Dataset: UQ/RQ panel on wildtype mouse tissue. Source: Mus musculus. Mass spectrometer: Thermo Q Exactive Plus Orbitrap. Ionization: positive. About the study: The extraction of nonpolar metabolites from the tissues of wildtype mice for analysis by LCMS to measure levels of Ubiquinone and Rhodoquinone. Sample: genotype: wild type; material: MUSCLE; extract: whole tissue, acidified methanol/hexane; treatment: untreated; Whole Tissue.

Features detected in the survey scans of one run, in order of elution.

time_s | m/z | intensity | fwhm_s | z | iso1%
29 | 813.682 | 3.1e4 | 5 | - | -
29 | 817.458 | 2.7e4 | 3 | 1 | 45
29 | 752.521 | 2.5e4 | 4 | 1 | 46
29 | 809.589 | 2.3e4 | 5 | - | -
29 | 787.614 | 2.1e4 | 3 | - | -
29 | 776.565 | 1.8e4 | 3 | 1 | 52
29 | 795.060 | 1.7e4 | 1 | - | -
29 | 644.495 | 1.7e4 | 2 | - | -
29 | 768.559 | 1.6e4 | 5 | - | -
29 | 773.077 | 3.6e4 | 1 | - | -
29 | 626.081 | 3.4e4 | 1 | - | -
29 | 872.719 | 3.0e4 | 3 | - | -
29 | 746.580 | 2.4e4 | 4 | - | -
29 | 678.480 | 2.4e4 | 4 | - | -
29 | 634.455 | 2.3e4 | 4 | 1 | 51
29 | 784.589 | 2.3e4 | 5 | 1 | 41
29 | 818.594 | 2.1e4 | 7 | 1 | 56
29 | 629.550 | 1.9e4 | 10 | - | -
29 | 722.502 | 1.9e4 | 5 | - | -
29 | 763.615 | 1.8e4 | 4 | - | -
29 | 621.434 | 1.7e4 | 2 | - | -
29 | 801.499 | 1.6e4 | 2 | - | -
29 | 832.595 | 1.6e4 | 4 | 1 | 75
29 | 751.541 | 1.6e4 | 4 | - | -
29 | 606.552 | 1.9e4 | 6 | - | -
29 | 709.497 | 1.6e4 | 3 | - | -
29 | 608.386 | 1.7e4 | 2 | - | -
29 | 651.535 | 1.7e4 | 7 | 1 | 54
29 | 701.409 | 2.0e4 | 7 | - | -
30 | 601.526 | 2.3e4 | 8 | - | -
31 | 813.675 | 1.7e4 | 2 | - | -
31 | 813.553 | 1.8e4 | 2 | - | -
37 | 625.394 | 4.4e4 | 3 | 1 | 32
37 | 701.409 | 4.1e4 | 3 | 1 | 44
37 | 669.421 | 3.9e4 | 3 | - | -
37 | 713.444 | 3.3e4 | 3 | 1 | 44
37 | 861.501 | 2.1e4 | 2 | - | -
37 | 757.466 | 2.1e4 | 3 | - | -
37 | 817.461 | 1.8e4 | 3 | - | -
38 | 749.531 | 2.0e4 | 19 | - | -
38 | 887.566 | 3.2e4 | 100 | - | -
38 | 735.576 | 2.5e4 | 17 | - | -
38 | 762.609 | 2.7e4 | 86 | - | -
39 | 813.537 | 1.9e4 | 3 | - | -
39 | 788.635 | 3.7e4 | 61 | - | -
39 | 758.575 | 2.5e4 | 125 | - | -
39 | 810.596 | 1.5e4 | 6 | - | -
40 | 813.553 | 1.6e4 | 1 | - | -
40 | 813.684 | 1.7e4 | 5 | - | -
40 | 616.464 | 4.4e4 | 2 | 1 | 36
40 | 789.636 | 1.7e4 | 4 | - | -
40 | 813.538 | 1.6e4 | 2 | - | -
40 | 628.541 | 3.3e4 | 53 | - | -
41 | 888.569 | 1.7e4 | 12 | - | -
42 | 674.507 | 2.1e4 | 2 | 1 | 50
42 | 789.638 | 1.6e4 | 11 | - | -
42 | 629.550 | 1.6e4 | 10 | - | -
42 | 708.495 | 4.0e4 | 5 | 1 | 36
42 | 750.538 | 1.8e4 | 9 | - | -
43 | 813.684 | 1.6e4 | 3 | - | -
43 | 813.550 | 1.5e4 | 2 | - | -
43 | 740.545 | 1.6e4 | 16 | 1 | 49
43 | 614.448 | 1.6e4 | 1 | - | -
43 | 909.546 | 1.7e4 | 11 | 1 | 58
43 | 764.533 | 1.6e4 | 7 | 1 | 57
43 | 701.411 | 2.7e4 | 4 | - | -
43 | 767.561 | 2.4e4 | 33 | - | -
44 | 752.518 | 1.9e4 | 5 | 1 | 43
44 | 905.598 | 2.7e4 | 33 | - | -
44 | 758.223 | 1.6e4 | 198 | - | -
44 | 833.440 | 3.1e4 | 4 | 1 | 53
49 | 928.618 | 2.4e4 | 2 | 1 | 44
53 | 798.550 | 2.4e4 | 1 | 1 | 21
53 | 688.582 | 1.6e4 | 2 | - | -
55 | 710.496 | 2.9e4 | 2 | 1 | 25
55 | 813.684 | 1.7e4 | 2 | - | -
56 | 729.419 | 3.8e4 | 3 | 1 | 42
56 | 713.446 | 2.3e4 | 3 | 1 | 49
56 | 686.397 | 2.1e4 | 2 | - | -
56 | 701.409 | 1.9e4 | 3 | - | -
56 | 817.465 | 1.5e4 | 2 | 1 | 51
56 | 813.670 | 1.6e4 | 2 | - | -
56 | 669.419 | 3.3e4 | 2 | 1 | 39
56 | 813.555 | 1.8e4 | 7 | - | -
57 | 625.394 | 2.8e4 | 5 | - | -
57 | 813.539 | 1.8e4 | 8 | - | -
58 | 888.570 | 1.7e4 | 16 | - | -
58 | 813.684 | 1.6e4 | 2 | - | -
60 | 680.483 | 2.0e4 | 3 | 1 | 45
60 | 688.520 | 2.2e4 | 5 | 1 | 43
60 | 813.682 | 1.8e4 | 4 | - | -
61 | 629.550 | 1.5e4 | 25 | 1 | 26
63 | 600.469 | 2.9e4 | 5 | - | -
63 | 644.496 | 3.2e4 | 5 | 1 | 37
65 | 813.539 | 1.7e4 | 2 | - | -
67 | 746.573 | 1.7e4 | 2 | - | -
68 | 702.536 | 2.2e4 | 3 | 1 | 51
68 | 813.556 | 1.6e4 | 3 | - | -
71 | 658.511 | 3.2e4 | 3 | 1 | 33
72 | 601.525 | 1.9e4 | 5 | - | -
72 | 614.486 | 4.2e4 | 3 | 1 | 40
72 | 814.543 | 3.6e4 | 38 | - | -
72 | 680.482 | 3.3e4 | 4 | 1 | 46
74 | 669.422 | 4.0e4 | 1 | 1 | 39
74 | 701.409 | 3.8e4 | 1 | 1 | 42
74 | 713.445 | 2.8e4 | 1 | 1 | 46
74 | 861.499 | 2.2e4 | 1 | - | -
74 | 757.467 | 2.1e4 | 1 | - | -
78 | 680.484 | 1.9e4 | 4 | - | -
79 | 773.442 | 3.0e4 | 4 | 1 | 46
79 | 713.445 | 2.2e4 | 2 | - | -
79 | 888.569 | 1.6e4 | 13 | - | -
79 | 678.480 | 1.5e4 | 5 | - | -
79 | 625.394 | 3.1e4 | 3 | 1 | 31
79 | 708.496 | 2.7e4 | 9 | 1 | 47
79 | 669.420 | 2.6e4 | 4 | 1 | 36
79 | 835.609 | 1.7e4 | 22 | - | -
79 | 701.409 | 3.1e4 | 2 | 1 | 35
80 | 817.459 | 1.7e4 | 3 | - | -
81 | 813.555 | 1.7e4 | 4 | - | -
81 | 814.543 | 4.1e4 | 36 | - | -
81 | 672.528 | 1.9e4 | 8 | 1 | 50
82 | 783.575 | 2.1e4 | 52 | - | -
82 | 810.599 | 1.6e4 | 37 | - | -
82 | 815.551 | 1.9e4 | 69 | - | -
83 | 837.541 | 2.1e4 | 98 | - | -
83 | 818.593 | 1.8e4 | 117 | - | -
83 | 813.540 | 1.8e4 | 7 | - | -
84 | 813.554 | 1.7e4 | 2 | - | -
85 | 816.715 | 2.2e4 | 79 | - | -
89 | 817.466 | 4.4e4 | 1 | - | -
89 | 701.409 | 4.4e4 | 1 | - | -
89 | 665.462 | 3.9e4 | 2 | - | -
89 | 713.444 | 3.3e4 | 1 | - | -
89 | 757.462 | 2.4e4 | 1 | - | -
89 | 628.531 | 2.6e4 | 1 | - | -
89 | 813.553 | 1.7e4 | 5 | - | -
89 | 680.483 | 3.5e4 | 2 | 1 | 37
90 | 628.542 | 2.8e4 | 137 | - | -
91 | 855.741 | 4.1e4 | 0 | - | -
91 | 861.500 | 3.4e4 | 0 | - | -
91 | 655.383 | 2.8e4 | 0 | - | -
91 | 611.357 | 2.3e4 | 1 | - | -
91 | 629.552 | 1.6e4 | 14 | - | -
92 | 813.684 | 1.7e4 | 11 | - | -
92 | 651.535 | 2.3e4 | 64 | - | -
92 | 813.541 | 1.8e4 | 6 | - | -
96 | 813.553 | 1.7e4 | 2 | - | -
97 | 729.419 | 2.6e4 | 3 | - | -
97 | 773.441 | 1.8e4 | 2 | 1 | 37
97 | 669.419 | 1.7e4 | 3 | 1 | 42
99 | 617.181 | 1.6e4 | 8 | - | -
100 | 680.482 | 2.1e4 | 2 | 1 | 40
100 | 601.523 | 1.6e4 | 3 | 1 | 48
100 | 616.178 | 4.0e4 | 9 | - | -
102 | 813.552 | 1.5e4 | 6 | - | -
104 | 835.609 | 1.9e4 | 37 | - | -
106 | 685.391 | 4.2e4 | 7 | 1 | 41
106 | 729.420 | 3.3e4 | 1 | 1 | 36
106 | 773.442 | 2.8e4 | 1 | 1 | 27
106 | 669.420 | 2.0e4 | 2 | 1 | 38
106 | 817.463 | 1.7e4 | 1 | - | -
106 | 625.394 | 2.5e4 | 7 | 1 | 39
106 | 701.410 | 2.0e4 | 2 | - | -
106 | 713.444 | 1.6e4 | 7 | 1 | 49
107 | 813.538 | 1.7e4 | 5 | - | -
107 | 789.638 | 1.5e4 | 4 | - | -
108 | 813.684 | 1.7e4 | 12 | - | -
109 | 601.524 | 1.9e4 | 3 | - | -
109 | 813.537 | 1.6e4 | 4 | - | -
109 | 816.689 | 1.6e4 | 1 | - | -
110 | 701.408 | 1.9e4 | 2 | 1 | 47
110 | 604.537 | 1.6e4 | 5 | - | -
111 | 708.502 | 3.3e4 | 6 | - | -
111 | 817.469 | 1.6e4 | 1 | - | -
112 | 789.637 | 1.6e4 | 8 | - | -
112 | 788.636 | 3.4e4 | 93 | - | -
113 | 905.600 | 1.7e4 | 15 | - | -
113 | 810.599 | 1.7e4 | 29 | - | -
116 | 813.683 | 1.7e4 | 12 | - | -
118 | 629.555 | 1.5e4 | 1 | - | -
120 | 813.539 | 1.6e4 | 5 | - | -
121 | 789.639 | 1.6e4 | 5 | - | -
122 | 713.445 | 4.3e4 | 1 | - | -
122 | 861.498 | 3.6e4 | 1 | - | -
122 | 601.523 | 2.9e4 | 1 | 1 | 38
122 | 774.449 | 3.8e4 | 1 | - | -
125 | 813.535 | 1.5e4 | 1 | - | -
127 | 813.552 | 1.6e4 | 4 | - | -
127 | 769.563 | 2.3e4 | 55 | - | -
127 | 816.687 | 1.8e4 | 2 | - | -
128 | 629.551 | 1.8e4 | 96 | - | -
128 | 708.501 | 3.0e4 | 9 | - | -
128 | 813.541 | 1.6e4 | 3 | - | -
129 | 680.483 | 2.8e4 | 6 | - | -
129 | 701.409 | 1.8e4 | 3 | - | -
130 | 762.609 | 2.5e4 | 37 | - | -
130 | 601.524 | 2.0e4 | 5 | 1 | 52
130 | 767.563 | 1.8e4 | 45 | - | -
130 | 813.557 | 1.6e4 | 2 | - | -
